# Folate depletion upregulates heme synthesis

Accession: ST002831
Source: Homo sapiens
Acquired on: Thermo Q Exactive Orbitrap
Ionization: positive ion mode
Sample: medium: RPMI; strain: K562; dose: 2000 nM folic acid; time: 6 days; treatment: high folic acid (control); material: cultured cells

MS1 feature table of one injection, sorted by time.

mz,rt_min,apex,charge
346.113,1.94,8.7e5,-
210.076,1.94,8.5e5,-
328.066,1.94,8.4e5,-
334.113,1.94,8.3e5,-
353.098,1.94,7.6e5,-
113.060,1.94,7.4e5,-
405.151,1.94,7.3e5,-
259.045,1.94,7.0e5,-
438.298,1.94,6.7e5,-
271.129,1.94,6.6e5,-
480.309,1.94,6.3e5,-
415.135,1.94,4.7e5,-
370.114,1.94,4.7e5,-
260.113,1.94,4.6e5,-
386.108,1.94,4.5e5,-
357.356,1.94,4.3e5,-
391.172,1.94,4.3e5,-
468.114,1.94,4.2e5,-
114.055,1.94,4.0e5,-
293.077,1.94,3.9e5,-
339.082,1.94,3.7e5,-
359.145,1.94,3.1e5,-
303.119,1.97,9.6e5,-
445.145,1.97,8.9e5,-
402.104,1.97,8.8e5,-
360.129,1.97,8.4e5,-
326.087,1.97,8.0e5,-
372.092,1.97,7.9e5,-
435.125,1.97,7.6e5,-
338.145,1.97,7.3e5,-
468.309,1.97,6.7e5,-
270.097,1.97,6.5e5,-
302.305,1.97,6.3e5,-
328.103,1.97,6.3e5,-
287.076,1.97,5.8e5,-
101.023,1.97,4.6e5,-
296.076,1.97,4.3e5,-
354.082,1.97,4.1e5,-
374.108,1.97,4.1e5,-
332.134,1.97,3.9e5,-
197.056,2.01,1.7e6,-
315.071,2.01,1.4e6,-
395.166,2.01,1.2e6,-
239.066,2.01,1.2e6,-
283.044,2.01,1.2e6,-
297.072,2.01,1.0e6,-
241.082,2.01,1.0e6,-
257.066,2.01,9.6e5,-
116.034,2.01,9.2e5,-
310.113,2.01,9.2e5,-
413.119,2.01,7.3e5,-
225.040,2.01,6.3e5,-
308.098,2.01,6.1e5,-
350.145,2.01,6.0e5,-
378.140,2.01,4.3e5,-
280.103,2.01,4.0e5,-
308.076,2.01,2.7e5,-
344.098,2.05,1.6e6,-
342.082,2.05,1.4e6,-
123.008,2.05,1.2e6,-
347.108,2.05,1.1e6,-
219.050,2.05,1.0e6,-
328.114,2.05,9.1e5,-
385.088,2.05,8.6e5,-
284.076,2.05,7.9e5,-
191.055,2.05,7.6e5,-
408.151,2.05,7.3e5,-
324.071,2.05,6.8e5,-
345.129,2.05,6.3e5,-
327.082,2.05,5.6e5,-
323.145,2.05,5.6e5,-
240.087,2.05,5.0e5,-
371.108,2.05,4.6e5,-
340.067,2.05,4.0e5,-
334.077,2.05,3.9e5,-
383.109,2.05,3.8e5,-
359.108,2.05,3.8e5,-
369.093,2.05,3.5e5,-
312.108,2.05,3.4e5,-
295.150,2.08,1.6e6,-
271.092,2.08,1.4e6,-
258.060,2.08,1.3e6,-
194.045,2.08,1.2e6,-
425.177,2.08,1.1e6,-
394.135,2.08,1.1e6,-
154.050,2.08,1.0e6,-
330.082,2.08,1.0e6,-
380.119,2.08,7.8e5,-
226.035,2.08,7.5e5,-
339.140,2.08,7.4e5,-
255.097,2.08,7.2e5,-
300.290,2.08,6.7e5,-
423.161,2.08,6.6e5,-
361.124,2.08,6.4e5,-
313.055,2.08,6.1e5,-
390.104,2.08,5.1e5,-
341.098,2.08,5.0e5,-
152.034,2.08,4.8e5,-
308.134,2.08,3.5e5,-
169.013,2.12,1.3e6,-
